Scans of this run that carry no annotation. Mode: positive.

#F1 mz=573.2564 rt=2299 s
> 343.138	100
> 573.258	50
> 223.868	45
> 443.124	37
> 400.816	36
> 271.906	34
> 501.236	26
> 313.193	21
> 367.797	20
> 457.204	19
> 429.206	19
> 143.082	19
> 457.351	17
> 254.000	14

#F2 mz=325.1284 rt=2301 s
> 202.916	100
> 230.878	55
> 134.959	45
> 187.129	42
> 246.867	39
> 191.106	34
> 264.869	23
> 215.878	23
> 217.915	21
> 209.899	21
> 170.963	20
> 150.958	19
> 151.106	19
> 198.892	18

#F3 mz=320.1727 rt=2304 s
> 100.046	100
> 152.060	74
> 160.071	66
> 202.907	56
> 122.988	42
> 180.974	36
> 303.231	28
> 109.102	27
> 125.058	19
> 144.986	17
> 128.870	16
> 170.960	14
> 160.109	14
> 165.881	12

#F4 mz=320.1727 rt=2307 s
> 202.907	100
> 130.869	58
> 146.934	41
> 256.820	37
> 220.921	32
> 171.065	28
> 160.871	26
> 184.915	26
> 144.922	26
> 156.993	20
> 100.047	19
> 166.912	18
> 112.899	14
> 244.889	13

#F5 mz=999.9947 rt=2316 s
> 713.351	100
> 734.348	40
> 211.128	33
> 195.080	30
> 221.122	22
> 693.362	17
> 471.074	15
> 773.991	15
> 792.610	12
> 735.437	12
> 604.319	11
> 448.186	10
> 301.843	8
> 555.294	8

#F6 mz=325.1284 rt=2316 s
> 220.927	100
> 202.907	64
> 184.926	63
> 109.979	53
> 134.964	52
> 194.887	40
> 178.891	36
> 196.911	35
> 146.925	34
> 264.889	33
> 176.874	31
> 164.923	27
> 145.927	24
> 128.987	16

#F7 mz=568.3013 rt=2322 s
> 100.046	100
> 447.796	31
> 353.997	23
> 292.819	19
> 100.089	11
> 516.682	11
> 463.812	9
> 137.061	8
> 356.425	8
> 219.087	8
> 507.080	7
> 316.049	7
> 426.980	7
> 430.067	6

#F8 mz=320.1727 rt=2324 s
> 202.911	100
> 196.963	19
> 100.046	17
> 125.062	16
> 183.005	13
> 100.950	13
> 176.918	12
> 162.904	8
> 140.919	8
> 186.904	6
> 174.935	5
> 316.818	4
> 144.924	4
> 260.968	4

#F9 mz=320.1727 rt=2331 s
> 202.917	100
> 186.910	41
> 151.863	27
> 172.962	27
> 125.057	24
> 140.954	19
> 220.905	15
> 176.883	14
> 228.871	14
> 138.874	13
> 162.903	12
> 182.926	10
> 198.940	10
> 130.860	7

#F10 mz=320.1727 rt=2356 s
> 202.908	100
> 101.055	46
> 159.153	43
> 138.974	30
> 188.929	25
> 186.912	24
> 158.880	10
> 198.949	10
> 190.189	8
> 172.133	7
> 202.053	6
> 133.020	6
> 236.071	5
> 156.981	5

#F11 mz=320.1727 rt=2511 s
> 109.058	100
> 170.896	64
> 112.955	60
> 170.920	43
> 131.903	39
> 182.920	31
> 140.937	24
> 165.858	22
> 184.903	20
> 206.144	18
> 170.963	14
> 134.876	12
> 271.280	12
> 257.027	12

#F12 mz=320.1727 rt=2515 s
> 212.008	100
> 198.924	97
> 202.915	66
> 148.952	54
> 179.041	46
> 130.917	36
> 156.887	22
> 142.923	16
> 258.185	12
> 234.797	10

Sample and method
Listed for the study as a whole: mouse, rat, dog, Homo sapiens
Mass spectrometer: 6530 QTOF
Material: liver microsomes
Time: 4 hours
Project: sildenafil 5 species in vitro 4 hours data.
